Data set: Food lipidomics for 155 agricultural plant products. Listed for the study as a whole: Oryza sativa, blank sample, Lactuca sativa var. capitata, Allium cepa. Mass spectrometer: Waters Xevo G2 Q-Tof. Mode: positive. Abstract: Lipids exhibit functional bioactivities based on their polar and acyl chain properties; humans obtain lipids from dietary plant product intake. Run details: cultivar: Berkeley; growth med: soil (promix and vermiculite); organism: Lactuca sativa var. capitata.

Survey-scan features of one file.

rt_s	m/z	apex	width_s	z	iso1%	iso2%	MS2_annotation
200	338.340	5.1e4	5	1	27	-
200	425.799	5.4e3	6	2	52	-
200	840.545	2.0e3	10	-	-	-
201	810.563	3.2e3	24	1	29	-
202	404.775	2.6e3	10	2	54	-
203	858.538	8.2e4	5	1	51	-
203	397.382	5.8e4	6	1	28	-
203	594.471	3.6e4	6	1	38	5	C35H64NO6+
203	755.523	6.1e3	8	1	48	-
203	784.543	5.7e3	6	-	-	-
203	939.545	3.8e3	6	-	-	-
203	952.597	1.6e3	8	-	-	-
203	334.267	1.5e3	16	2	46	-
205	911.536	2.8e3	8	-	-	-
207	568.425	6.8e4	10	-	-	-
207	569.431	4.7e4	7	1	33	-
207	549.409	1.1e4	9	1	51	-
207	459.362	5.1e3	5	-	-	-
207	345.260	4.9e3	10	-	-	-
207	419.316	1.9e3	9	-	-	-
208	551.422	2.9e5	8	1	44	11
208	724.487	1.7e4	8	1	44	-
208	740.521	1.3e4	8	1	52	-
208	567.419	9.2e3	11	-	-	-
208	707.455	3.0e3	8	-	-	-
208	596.478	2.9e3	15	-	-	-
208	411.304	1.8e3	10	-	-	-
211	834.535	6.6e4	8	-	-	-
211	957.614	5.1e4	7	-	-	-
211	533.412	1.2e4	10	1	47	-
211	776.533	7.5e3	10	-	-	-
211	752.520	3.1e3	12	-	-	-
211	850.549	1.9e3	13	-	-	-
213	760.506	1.5e5	12	1	47	-
213	571.469	1.1e5	12	1	42	-
213	743.480	9.0e4	10	1	44	-
213	860.547	1.5e4	6	1	52	-
213	833.513	4.0e3	7	-	-	-
213	445.368	2.2e3	12	-	-	-
213	959.570	1.7e3	7	-	-	-
215	810.535	6.2e3	13	-	-	-
217	778.532	4.1e5	8	1	50	-	C44H76NO8P [M+H]+
217	762.522	1.4e5	13	1	46	-	PG 34:3, C40H73O10P [M+NH4]+
217	573.484	9.8e4	13	1	42	-
217	745.495	7.5e4	13	1	44	-	C40H73O10P [M+H]+
217	931.610	2.6e4	13	-	-	-
217	1523.019	1.7e4	11	1	83	45
217	737.490	1.6e4	6	-	-	-
217	1489.988	1.2e4	6	1	77	-
217	1507.012	9.3e3	8	-	-	-
217	782.546	2.6e3	10	-	-	-
217	803.553	2.5e3	9	-	-	-
219	726.501	8.4e4	7	1	48	-
219	709.475	1.7e4	7	1	39	-
219	766.537	1.2e4	11	-	-	-
219	1487.002	9.7e3	7	-	-	-
219	790.545	3.9e3	11	1	68	-
219	730.519	1.9e3	9	-	-	-
219	755.508	1.6e3	15	-	-	-
221	956.623	2.0e5	7	1	59	20
221	551.422	1.2e5	9	1	43	-
221	835.526	5.3e4	11	-	-	-
221	754.532	4.8e4	7	1	43	-
221	853.556	2.7e4	7	-	-	-
221	597.483	1.8e4	13	1	44	-
221	766.543	1.6e4	13	-	-	-
221	767.535	1.5e4	11	-	-	-
221	838.554	9.9e3	7	-	-	-
221	1463.010	2.5e3	15	-	-	-
224	429.372	2.2e4	7	-	-	-
224	700.488	2.2e4	7	1	42	-
226	792.557	2.6e6	6	1	49	14
226	613.479	3.4e5	6	1	41	-	C39H64O5 [M+H]+
226	775.532	3.4e4	6	1	45	-
226	335.258	3.2e4	6	1	19	-
226	595.469	2.1e4	6	-	-	-
226	497.309	1.7e3	17	-	-	-
228	780.548	5.0e5	11	1	48	-
228	764.538	6.2e4	6	1	47	-
228	747.513	3.9e4	6	1	47	11
228	576.504	2.3e4	13	-	-	-
228	757.522	1.3e4	11	-	-	-
228	1556.075	1.3e4	6	-	-	-
228	1527.048	1.2e4	9	1	90	46
228	1477.025	1.1e4	9	1	86	-
228	833.582	1.1e4	15	1	57	-
228	337.273	6.9e3	6	-	-	-
228	1486.007	6.5e3	9	-	-	-
228	862.571	5.8e3	9	-	-	-
228	1522.021	4.3e3	15	-	-	-
230	702.502	3.7e4	9	-	-	-
230	1491.034	2.0e4	6	1	89	-
230	1465.018	1.7e4	9	1	89	52
230	685.478	8.2e3	9	1	38	-
230	1503.047	7.5e3	13	-	-	-
230	743.537	6.6e3	13	1	32	-
230	784.560	2.6e3	9	-	-	-
230	1476.012	2.3e3	15	-	-	-
230	1451.007	1.6e3	13	-	-	-
230	1459.001	1.5e3	9	-	-	-
